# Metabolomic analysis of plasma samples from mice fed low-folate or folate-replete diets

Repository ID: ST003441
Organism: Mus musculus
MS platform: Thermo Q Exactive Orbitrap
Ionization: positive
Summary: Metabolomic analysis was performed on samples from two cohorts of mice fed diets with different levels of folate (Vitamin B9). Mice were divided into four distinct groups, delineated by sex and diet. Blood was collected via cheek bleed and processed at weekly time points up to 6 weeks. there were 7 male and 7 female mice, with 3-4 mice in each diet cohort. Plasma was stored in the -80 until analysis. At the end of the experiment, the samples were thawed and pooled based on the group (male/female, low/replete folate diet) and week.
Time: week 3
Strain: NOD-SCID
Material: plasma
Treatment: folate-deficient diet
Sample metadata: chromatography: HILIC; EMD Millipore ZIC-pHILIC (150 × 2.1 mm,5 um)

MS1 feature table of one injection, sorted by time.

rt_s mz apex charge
100 758.495 1.1e6 1
100 90.290 8.2e5 -
100 731.605 6.3e5 -
100 742.573 5.7e5 -
100 729.589 5.0e5 -
100 84.506 3.9e5 -
100 392.337 2.4e5 -
101 561.534 1.1e6 1
101 245.226 1.0e6 -
101 355.284 6.5e5 -
101 678.469 3.2e5 -
102 770.566 9.9e5 -
102 279.232 8.5e5 -
102 689.557 6.9e5 1
102 352.159 5.6e5 -
102 315.174 5.0e5 -
102 247.242 4.8e5 -
102 385.346 4.6e5 -
102 90.401 4.5e5 -
102 415.211 4.5e5 -
102 84.731 3.3e5 -
102 354.336 3.1e5 -
102 78.174 2.8e5 -
104 219.195 9.8e5 -
104 392.254 8.1e5 -
104 321.242 7.8e5 -
104 747.607 5.0e5 -
104 299.258 4.6e5 -
104 759.220 4.3e5 -
104 636.554 3.7e5 -
104 528.331 3.7e5 -
104 281.247 3.7e5 -
104 748.525 3.5e5 -
104 449.148 3.1e5 -
105 284.285 9.2e5 -
105 811.665 8.5e5 -
105 596.415 6.6e5 -
105 744.588 6.5e5 1
105 421.317 6.3e5 -
105 284.294 6.0e5 -
105 296.258 5.6e5 -
105 393.259 4.9e5 -
105 287.237 4.9e5 -
105 305.247 4.8e5 -
105 298.274 4.6e5 -
105 747.573 3.9e5 -
105 277.216 3.8e5 -
105 117.070 3.5e5 -
105 184.170 2.2e5 -
106 838.626 1.2e6 -
106 278.247 1.2e6 -
106 303.231 1.0e6 -
106 572.371 9.5e5 -
106 814.685 7.6e5 -
106 329.005 6.9e5 -
106 87.623 6.8e5 -
106 279.159 5.5e5 -
106 650.439 5.0e5 -
106 179.143 4.9e5 -
106 466.175 4.0e5 -
106 207.174 3.3e5 -
107 453.368 1.0e6 -
107 552.403 7.8e5 -
107 327.008 6.4e5 -
107 793.591 6.0e5 -
107 824.615 5.9e5 -
107 98.984 4.8e5 -
107 87.622 4.5e5 -
107 166.026 3.8e5 -
107 84.619 3.8e5 -
107 87.734 3.7e5 -
108 171.138 7.2e5 -
108 508.376 6.9e5 -
108 504.343 6.0e5 -
108 221.153 5.9e5 -
108 265.180 5.6e5 -
108 694.420 5.1e5 -
108 770.599 4.9e5 -
109 257.267 5.6e5 -
110 239.128 9.9e5 -
110 184.069 8.8e5 -
110 536.371 7.2e5 -
110 87.623 5.8e5 -
110 650.395 3.9e5 -
112 483.327 9.5e5 -
112 566.322 9.0e5 -
112 299.139 7.5e5 -
112 80.049 6.6e5 -
112 509.342 6.6e5 -
112 229.199 6.3e5 -
112 424.342 6.2e5 -
112 502.331 5.9e5 -
112 539.390 5.6e5 -
112 97.101 5.6e5 -
112 223.169 5.0e5 -
112 193.122 4.9e5 -
112 309.227 4.9e5 -
112 249.185 3.2e5 -
112 124.334 2.4e5 -
113 400.341 1.1e6 -
113 104.105 7.8e5 -
113 506.356 6.6e5 -
113 104.107 6.0e5 -
113 101.096 5.4e5 -
113 481.312 5.3e5 -
113 483.363 5.2e5 -
113 480.344 3.9e5 -
113 816.640 3.6e5 -
113 130.587 3.1e5 -
113 119.085 2.8e5 -
114 158.154 1.2e6 -
114 478.328 1.1e6 -
114 520.656 7.2e5 -
114 496.630 6.8e5 -
114 524.688 3.7e5 -
114 522.674 2.9e5 -
115 197.154 8.9e5 -
115 184.069 8.8e5 -
115 217.107 8.5e5 -
115 372.310 6.8e5 -
115 768.552 6.6e5 -
115 211.096 6.6e5 -
115 214.180 6.2e5 -
115 113.060 6.1e5 -
115 118.065 5.2e5 -
115 398.326 5.1e5 -
115 166.063 5.0e5 -
115 433.330 4.4e5 -
115 71.072 4.3e5 -
115 446.295 3.4e5 -
115 71.073 3.1e5 -
116 251.185 1.0e6 -
116 272.222 8.9e5 -
116 598.431 8.4e5 -
116 540.366 8.4e5 -
116 500.304 6.4e5 -
116 608.385 4.4e5 -
116 672.408 4.4e5 -
116 192.138 3.6e5 -
117 259.190 6.6e5 -
117 153.127 5.7e5 -
117 464.282 5.3e5 -
117 181.086 4.8e5 -
117 123.080 4.0e5 -
117 211.169 4.0e5 -
117 86.095 3.7e5 -
117 136.083 3.1e5 -
117 500.350 2.9e5 -
118 254.211 1.2e6 -
118 163.133 7.3e5 -
118 564.358 7.0e5 -
118 124.083 6.0e5 -
118 496.041 5.4e5 -
118 89.729 5.3e5 -
118 395.105 4.2e5 -
118 317.247 3.4e5 -
118 524.052 3.2e5 -
120 791.624 4.1e5 -
121 370.295 9.5e5 -
121 992.674 6.3e5 -
121 731.604 5.5e5 -
121 155.107 5.1e5 -
121 220.133 4.7e5 -
121 398.274 4.0e5 -
121 235.133 2.6e5 -
122 347.222 1.2e6 -
122 172.133 9.8e5 -
122 279.134 5.2e5 -
122 342.263 3.4e5 -
122 785.646 3.0e5 -
122 84.731 1.8e5 -
123 166.144 7.4e5 -
123 344.279 5.7e5 -
123 343.295 5.0e5 -
123 179.128 4.9e5 -
123 502.326 4.5e5 -
123 202.144 3.8e5 -
123 282.287 3.0e5 -
124 323.206 1.2e6 -
124 245.175 8.0e5 -
124 357.278 7.3e5 -
124 478.328 6.9e5 -
124 371.227 5.7e5 -
124 368.279 5.6e5 -
124 124.112 5.0e5 -
124 348.225 4.8e5 -
124 340.233 4.5e5 -
124 138.128 4.4e5 -
124 87.623 3.7e5 -
124 824.613 3.0e5 -
124 243.206 2.8e5 -
124 119.086 2.2e5 -
125 163.148 1.2e6 -
125 200.128 1.1e6 -
125 211.144 9.5e5 -
125 181.159 9.0e5 -
125 498.289 5.4e5 -
125 191.143 2.7e5 -
125 205.086 1.9e5 -
126 591.318 4.8e5 -
126 328.248 4.5e5 -
126 816.640 2.9e5 -
128 91.075 1.1e6 -
128 428.302 1.0e6 -
128 593.333 9.6e5 1
128 311.222 9.6e5 -
128 516.299 7.4e5 -
128 157.084 6.8e5 -
128 277.181 6.7e5 -
128 410.326 5.6e5 -
128 504.342 4.8e5 -
128 815.692 4.2e5 -
129 533.325 1.2e6 -
129 158.118 8.9e5 -
129 107.070 8.1e5 -
129 480.278 7.3e5 -
129 248.128 6.5e5 -
129 102.091 6.0e5 -
129 316.248 5.0e5 -
129 109.101 3.7e5 -
129 382.271 3.0e5 -
130 314.232 1.2e6 -
130 184.170 9.8e5 -
130 131.070 7.1e5 -
130 180.102 6.7e5 -
130 166.159 5.6e5 -
130 619.162 4.9e5 -
130 214.144 4.5e5 -
130 209.117 3.9e5 -
130 123.117 3.7e5 -
130 358.258 3.6e5 -
130 133.101 3.2e5 -
131 177.112 1.1e6 -
131 288.217 1.0e6 -
131 426.321 1.0e6 -
131 274.183 9.8e5 -
131 84.044 8.7e5 -
131 202.107 8.6e5 -
131 192.159 7.8e5 -
131 106.086 6.8e5 -
131 290.232 6.4e5 -
131 300.180 5.4e5 -
131 242.175 5.2e5 -
131 216.159 5.1e5 -
131 131.053 4.9e5 -
131 258.170 4.8e5 -
131 373.273 4.8e5 -
131 402.233 4.6e5 -
131 197.128 4.5e5 -
131 128.107 4.3e5 -
131 440.240 4.0e5 -
131 226.144 3.9e5 -
131 75.548 3.8e5 -
131 251.164 3.7e5 -
131 355.263 3.7e5 -
131 240.159 3.5e5 -
131 170.154 3.5e5 -
131 193.122 3.0e5 -
131 85.065 3.0e5 -
131 349.237 2.8e5 -
131 81.070 2.7e5 -
131 217.106 2.2e5 -
131 153.127 2.2e5 -
132 200.092 1.2e6 -
132 412.209 1.2e6 1
132 172.097 1.0e6 -
132 168.066 9.2e5 -
132 158.081 7.6e5 -
132 189.113 6.3e5 -
132 286.201 6.0e5 -
132 194.085 3.8e5 -
132 163.075 2.8e5 -
132 805.554 2.7e5 -
133 768.551 2.8e5 -
133 89.729 2.3e5 -
133 213.123 2.1e5 -
133 536.371 1.8e5 -
135 208.097 9.7e5 1
135 574.316 3.3e5 -
135 887.562 3.0e5 -
135 638.571 2.7e5 -
135 824.614 2.0e5 -
135 284.294 1.6e5 -
136 87.287 2.0e5 -
137 90.091 3.4e5 -
137 184.060 2.6e5 -
137 590.321 2.3e5 -
137 163.133 2.3e5 -
137 112.076 1.7e5 -
137 166.144 1.6e5 -
137 744.588 1.5e5 -
138 212.149 5.5e5 -
138 628.536 2.3e5 -
138 172.152 1.7e5 -
138 140.071 1.3e5 -
139 166.086 7.4e5 -
139 279.134 6.0e5 -
139 146.060 4.7e5 -
139 162.091 3.7e5 -
139 213.094 3.0e5 -
139 598.317 2.2e5 -
139 184.133 2.1e5 -
139 212.012 1.6e5 -
139 199.169 1.5e5 -
140 176.128 6.3e5 -
140 212.084 3.3e5 -
140 84.620 2.9e5 -
140 90.290 1.6e5 -
140 856.579 1.6e5 -
140 353.207 1.5e5 -
140 123.080 1.3e5 -
140 206.139 1.2e5 -
140 136.076 9.3e4 -
142 602.348 1.7e5 -
142 346.310 1.5e5 -
143 251.150 5.4e5 -
143 87.175 2.6e5 -
143 297.144 1.0e5 -
143 360.362 1.0e5 -
143 139.087 8.9e4 -
144 174.112 6.1e5 -
144 237.196 2.2e5 -
144 888.570 1.7e5 -
144 141.091 1.4e5 -
144 166.053 1.2e5 -
144 97.076 1.2e5 -
144 824.651 9.3e4 -
144 251.000 8.7e4 -
145 260.185 1.1e6 -
145 240.084 8.0e5 -
145 85.076 1.7e5 -
145 302.214 1.4e5 -
145 333.334 1.3e5 -
145 366.210 1.1e5 -
146 212.085 3.7e5 -
146 812.673 2.3e5 -
146 124.043 2.0e5 -
146 747.607 1.7e5 -
146 746.568 1.5e5 -
146 204.123 1.1e5 -
147 279.159 4.2e5 -
147 212.105 3.4e5 -
147 89.618 2.4e5 -
147 769.591 1.5e5 -
147 839.631 1.2e5 -
147 838.558 1.2e5 -
147 89.729 1.2e5 -
147 185.081 1.0e5 -
147 208.108 1.0e5 -
147 184.078 9.4e4 -
149 181.026 1.2e6 -
149 197.081 2.3e5 -
149 864.576 1.9e5 -
149 87.063 1.7e5 -
149 222.053 1.5e5 -
149 90.290 1.3e5 -
149 101.071 1.3e5 -
149 175.090 1.1e5 -
149 228.123 1.1e5 -
149 81.070 9.8e4 -
150 212.084 3.7e5 -
150 156.102 2.3e5 -
150 176.071 2.0e5 -
150 271.238 1.8e5 -
150 212.178 1.6e5 -
150 146.118 1.5e5 -
150 434.334 1.5e5 -
150 799.667 1.1e5 -
150 119.086 1.1e5 -
151 169.097 1.1e6 1
151 332.331 4.3e5 -
151 198.053 1.7e5 -
151 261.189 1.6e5 -
151 284.295 1.4e5 -
151 454.293 1.1e5 -
151 729.589 1.1e5 -
151 136.076 1.1e5 -
151 110.060 1.0e5 -
151 175.148 9.9e4 -
151 271.166 9.8e4 -
151 95.085 9.4e4 -
152 226.107 1.2e5 -
152 250.988 1.1e5 -
152 140.118 1.1e5 -
153 235.118 1.2e5 -
153 144.102 1.1e5 -
153 775.602 1.0e5 -
153 816.697 9.6e4 -
155 76.039 6.0e5 -
155 91.054 4.4e5 -
155 152.071 2.0e5 -
155 202.053 9.5e4 -
156 88.039 1.8e5 -
156 212.015 1.5e5 -
156 173.078 1.2e5 -
157 112.087 7.5e5 -
157 217.107 2.3e5 -
157 702.561 1.4e5 -
157 193.159 1.4e5 -
157 297.153 1.0e5 -
